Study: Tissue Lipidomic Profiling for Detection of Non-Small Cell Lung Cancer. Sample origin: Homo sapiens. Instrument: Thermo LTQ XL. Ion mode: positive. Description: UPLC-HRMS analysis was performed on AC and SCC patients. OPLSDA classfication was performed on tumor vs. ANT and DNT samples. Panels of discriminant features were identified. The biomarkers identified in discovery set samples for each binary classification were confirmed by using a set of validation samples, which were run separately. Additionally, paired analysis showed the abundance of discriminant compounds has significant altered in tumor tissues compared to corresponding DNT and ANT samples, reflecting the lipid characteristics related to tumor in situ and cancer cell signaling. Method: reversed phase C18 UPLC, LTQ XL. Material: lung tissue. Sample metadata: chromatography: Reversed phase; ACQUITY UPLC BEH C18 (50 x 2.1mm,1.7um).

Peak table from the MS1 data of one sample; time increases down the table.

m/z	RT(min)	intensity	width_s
746.582	11.63	5.7e4	16
790.534	11.63	2.1e4	21
197.222	11.63	2.0e4	6
746.564	11.63	1.8e4	6
756.583	11.63	1.4e4	18
199.159	11.63	1.2e4	20
746.535	11.63	9.3e3	7
721.537	11.63	9.2e3	9
123.055	11.63	7.7e3	21
780.594	11.65	4.1e4	15
820.607	11.65	2.0e4	20
798.666	11.65	8.7e3	19
1271.827	11.65	8.3e3	5
791.605	11.65	7.9e3	17
755.580	11.68	6.6e4	16
817.579	11.68	5.0e4	40
796.725	11.68	1.0e4	10
720.516	11.68	7.8e3	7
197.218	11.70	1.9e4	5
781.597	11.70	1.8e4	15
1283.821	11.70	9.0e3	9
796.520	11.70	8.5e3	17
796.736	11.70	8.0e3	15
843.595	11.71	1.9e4	21
772.605	11.71	1.4e4	9
888.649	11.71	9.0e3	21
797.661	11.73	2.7e4	17
524.541	11.73	2.4e4	19
798.597	11.73	8.3e3	15
791.542	11.73	7.8e3	8
818.603	11.74	2.5e4	20
797.696	11.74	7.8e3	12
550.557	11.76	6.7e4	11
686.574	11.76	3.9e4	18
842.592	11.76	3.4e4	25
808.622	11.76	3.1e4	21
596.599	11.76	3.0e4	10
826.633	11.76	2.3e4	23
796.575	11.76	2.2e4	10
890.665	11.76	1.9e4	19
228.151	11.76	1.6e4	19
338.343	11.76	1.5e4	10
1352.883	11.76	1.5e4	15
740.562	11.76	1.1e4	11
811.669	11.76	1.0e4	16
844.599	11.76	7.3e3	14
102.091	11.77	2.6e4	19
1357.835	11.77	1.2e4	15
584.526	11.79	2.2e4	15
712.590	11.81	2.6e4	21
1335.854	11.81	1.7e4	19
1472.147	11.81	1.3e4	12
797.591	11.82	9.2e3	14
848.695	11.82	8.1e3	10
772.649	11.82	7.8e3	7
1498.162	11.84	2.5e4	17
770.623	11.84	7.6e3	28
775.632	11.85	2.2e4	27
796.597	11.85	1.7e4	6
1473.151	11.85	1.3e4	12
629.527	11.85	7.8e3	13
797.662	11.85	7.4e3	5
752.627	11.87	9.2e3	7
804.576	11.88	1.1e4	19
827.637	11.88	1.0e4	34
732.593	11.90	8.2e4	23
752.526	11.90	2.8e4	5
838.590	11.90	2.4e4	11
167.238	11.93	1.7e4	5
734.545	11.93	1.2e4	12
167.127	11.95	2.7e4	4
827.665	11.95	2.2e4	26
862.633	11.95	1.6e4	16
838.536	11.95	1.1e4	17
676.530	11.96	9.6e4	21
753.602	11.96	2.1e4	22
199.083	11.96	1.0e4	7
610.563	11.96	7.7e3	22
199.086	11.98	1.4e4	12
839.692	11.98	1.2e4	22
209.662	11.98	1.1e4	22
868.528	11.98	1.0e4	13
839.718	11.98	1.0e4	15
613.551	11.98	8.9e3	20
733.597	11.99	3.3e4	22
860.614	11.99	2.4e4	22
766.576	11.99	2.4e4	24
197.219	11.99	2.3e4	9
800.642	11.99	2.3e4	25
775.546	11.99	1.7e4	24
1208.006	11.99	1.3e4	25
770.550	11.99	8.0e3	10
167.239	12.01	3.8e4	9
1472.108	12.01	2.1e4	14
1428.082	12.01	1.7e4	14
828.669	12.01	1.1e4	12
429.089	12.01	1.1e4	13
1345.066	12.01	9.1e3	18
965.446	12.01	7.9e3	32
752.502	12.03	1.9e4	8
